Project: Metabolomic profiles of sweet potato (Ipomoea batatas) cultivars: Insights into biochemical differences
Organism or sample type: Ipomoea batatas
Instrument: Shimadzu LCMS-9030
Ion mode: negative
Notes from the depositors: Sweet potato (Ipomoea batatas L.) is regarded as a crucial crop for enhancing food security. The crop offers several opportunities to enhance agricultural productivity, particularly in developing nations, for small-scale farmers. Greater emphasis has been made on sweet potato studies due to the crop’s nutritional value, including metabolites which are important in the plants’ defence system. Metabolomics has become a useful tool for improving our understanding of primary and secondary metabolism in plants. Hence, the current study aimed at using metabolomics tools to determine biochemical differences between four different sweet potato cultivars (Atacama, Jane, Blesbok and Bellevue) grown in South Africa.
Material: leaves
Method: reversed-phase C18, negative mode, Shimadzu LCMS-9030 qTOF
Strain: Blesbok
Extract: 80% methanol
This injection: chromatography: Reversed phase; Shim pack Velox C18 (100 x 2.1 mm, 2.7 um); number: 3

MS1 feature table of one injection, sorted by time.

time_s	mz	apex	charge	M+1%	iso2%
275	613.3014	1.5e3	-	-	-
275	577.3253	1.2e3	-	-	-
275	578.2774	9.4e2	-	-	-
275	561.1989	2.4e3	-	-	-
275	754.3606	1.5e3	-	-	-
275	741.2429	1.4e3	1	41	-
276	517.2094	1.3e3	-	-	-
276	563.2840	1.0e3	-	-	-
276	515.2847	1.1e3	-	-	-
276	657.2585	1.1e3	-	-	-
276	599.2840	1.6e3	-	-	-
276	481.2352	1.3e3	-	-	-
276	671.4020	1.0e3	-	-	-
276	242.1768	1.0e3	-	-	-
276	669.3872	1.3e3	-	-	-
276	727.2621	1.0e3	-	-	-
276	745.3256	9.3e2	-	-	-
276	497.2517	9.2e2	-	-	-
276	705.3327	9.2e2	-	-	-
276	707.3503	2.5e3	1	40	-
277	416.2078	2.1e3	-	-	-
277	491.1935	1.6e3	-	-	-
277	315.1275	1.0e3	-	-	-
277	453.2111	1.1e3	-	-	-
277	549.1987	1.0e3	-	-	-
277	475.1987	1.0e3	-	-	-
277	743.3261	2.0e3	1	37	-
277	533.2046	1.7e3	1	38	-
277	598.2813	2.9e3	-	-	-
277	751.3411	2.0e3	1	46	-
277	678.2472	1.4e3	-	-	-
278	753.3564	3.7e3	-	-	-
278	670.2592	9.8e2	-	-	-
278	650.2821	9.5e2	-	-	-
278	741.3133	9.3e2	-	-	-
278	481.2130	2.2e3	-	-	-
278	705.2407	9.4e2	-	-	-
278	677.2479	2.5e3	-	-	-
278	889.4261	1.6e3	-	-	-
278	349.1248	1.2e3	-	-	-
